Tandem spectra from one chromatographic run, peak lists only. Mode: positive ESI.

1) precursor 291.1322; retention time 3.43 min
115.053(243)|141.071(228)|165.069(380)|
169.064(305)|170.073(225)|179.085(298)|
181.065(250)|189.069(322)|190.075(198)|
191.084(470)|192.092(243)|202.078(893)|
203.082(384)|215.086(683)|216.090(235)|
217.100(250)|219.079(300)|220.087(278)|
226.078(271)|227.087(280)|229.065(251)|
231.082(168)|243.080(343)|244.086(342)|
245.095(1000)|246.101(271)|247.076(185)|
263.107(627)

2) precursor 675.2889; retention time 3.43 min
207.082(21)|211.076(67)|212.082(26)|
225.092(36)|263.102(29)|288.075(28)|
291.103(25)|295.083(38)|309.111(24)|
337.092(50)|338.091(22)|346.094(110)|
347.055(22)|347.098(30)|349.104(1000)|
350.109(139)|351.116(89)|352.118(21)|
365.068(20)|367.208(20)

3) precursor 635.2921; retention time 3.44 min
153.066(156)|165.070(180)|181.066(213)|
197.093(239)|199.075(290)|211.077(1000)|
212.080(275)|213.090(667)|214.090(194)|
225.094(250)|237.093(314)|249.091(331)|
255.089(147)|261.090(226)|263.108(273)|
273.093(237)|288.066(150)|291.100(261)|
307.152(379)|309.114(390)|321.113(185)|
337.128(155)|351.179(169)|501.169(182)|
515.187(155)|581.195(149)|632.237(228)|
633.236(170)

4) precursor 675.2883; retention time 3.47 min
123.085(68)|145.101(58)|151.035(64)|
167.068(66)|181.048(64)|192.078(57)|
201.093(58)|211.076(58)|217.101(62)|
265.102(67)|288.072(80)|291.100(66)|
309.161(62)|335.181(118)|346.095(71)|
349.105(1000)|349.157(60)|349.195(62)|
350.109(292)|351.111(99)|365.143(76)|
365.173(60)|367.206(70)|379.175(59)|
381.240(59)|393.198(56)|487.219(74)|
673.209(68)

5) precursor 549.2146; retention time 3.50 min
118.038(170)|163.082(182)|176.069(167)|
181.047(260)|183.095(173)|189.013(170)|
195.093(167)|207.103(197)|221.003(185)|
221.046(298)|235.174(185)|262.147(254)|
265.120(182)|267.158(361)|283.153(227)|
285.126(290)|291.117(167)|293.131(167)|
303.140(170)|305.130(304)|307.152(1000)|
321.163(224)|323.140(200)|335.183(173)|
341.068(182)|365.145(200)|365.184(221)|
381.191(188)

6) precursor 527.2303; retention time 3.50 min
110.037(21)|125.061(55)|138.032(29)|
140.046(76)|142.027(32)|153.055(171)|
154.062(74)|155.071(36)|170.058(21)|
181.050(1000)|182.052(95)|183.053(27)|
185.081(142)|199.063(29)|325.092(33)

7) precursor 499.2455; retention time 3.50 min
91.956(457)|121.065(745)|139.035(473)|
146.108(396)|151.039(667)|168.061(473)|
169.049(434)|194.061(442)|195.076(465)|
196.992(411)|221.086(426)|221.153(419)|
243.072(721)|259.059(403)|259.094(481)|
268.115(419)|283.003(434)|309.114(403)|
325.097(403)|336.379(465)|338.209(574)|
351.186(488)|377.107(566)|437.184(411)|
452.242(488)|465.193(426)|497.221(643)|
497.275(1000)

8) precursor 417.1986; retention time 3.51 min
73.025(65)|107.121(63)|115.053(143)|
117.069(159)|120.021(63)|123.044(86)|
138.003(63)|144.060(69)|145.064(86)|
147.042(69)|148.068(65)|152.045(106)|
164.043(63)|167.071(1000)|168.089(78)|
173.055(272)|181.049(260)|181.076(115)|
195.087(64)|205.084(76)|207.104(73)|
217.083(70)|233.078(80)|236.044(73)|
252.078(65)|269.075(74)|275.167(78)|
323.099(65)

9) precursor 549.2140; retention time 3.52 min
105.068(738)|125.062(616)|137.063(930)|
139.049(626)|147.049(546)|184.074(546)|
185.100(546)|192.085(556)|207.054(768)|
211.078(930)|249.098(899)|249.851(556)|
267.073(566)|267.153(566)|273.142(566)|
282.031(525)|295.031(536)|307.149(970)|
327.680(667)|339.179(546)|341.053(525)|
348.170(546)|365.078(626)|365.198(606)|
367.209(1000)|477.171(646)|533.291(525)|
547.267(596)

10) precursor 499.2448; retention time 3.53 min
95.046(433)|104.995(492)|109.064(458)|
122.102(425)|147.082(441)|149.107(550)|
152.043(991)|152.080(425)|154.074(775)|
161.091(533)|167.079(492)|181.049(1000)|
187.110(441)|189.123(450)|190.094(458)|
211.075(483)|233.229(450)|263.167(458)|
279.110(483)|315.156(483)|318.196(450)|
320.154(450)|321.133(492)|350.139(433)|
496.211(600)|496.259(508)|497.251(450)|
497.282(542)

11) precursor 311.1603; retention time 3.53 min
107.051(124)|123.082(138)|128.061(175)|
129.068(129)|152.063(126)|153.072(293)|
154.075(157)|155.086(310)|165.068(433)|
168.059(364)|178.076(132)|181.070(195)|
182.072(279)|183.086(191)|184.079(124)|
193.068(292)|194.066(133)|197.060(122)|
209.058(130)|209.093(149)|211.075(1000)|
212.077(239)|225.090(140)|231.079(164)|
234.060(149)|235.070(146)|245.098(140)|
253.092(158)

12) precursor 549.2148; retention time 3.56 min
107.046(289)|110.931(225)|151.069(229)|
155.031(245)|181.054(332)|191.074(229)|
202.098(225)|205.046(257)|206.052(482)|
220.032(277)|228.149(253)|251.128(395)|
263.123(328)|277.143(277)|284.071(233)|
289.182(257)|307.153(241)|331.173(237)|
337.095(237)|365.138(447)|365.190(478)|
366.135(356)|366.205(518)|367.211(1000)|
449.160(285)|503.296(237)|520.216(233)|
535.328(241)

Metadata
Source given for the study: LapTop
Mass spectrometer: maXis
Study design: 47 runs from 96-well plate positions, measured on a maXis instrument.
Project: LapTop v2
Accession: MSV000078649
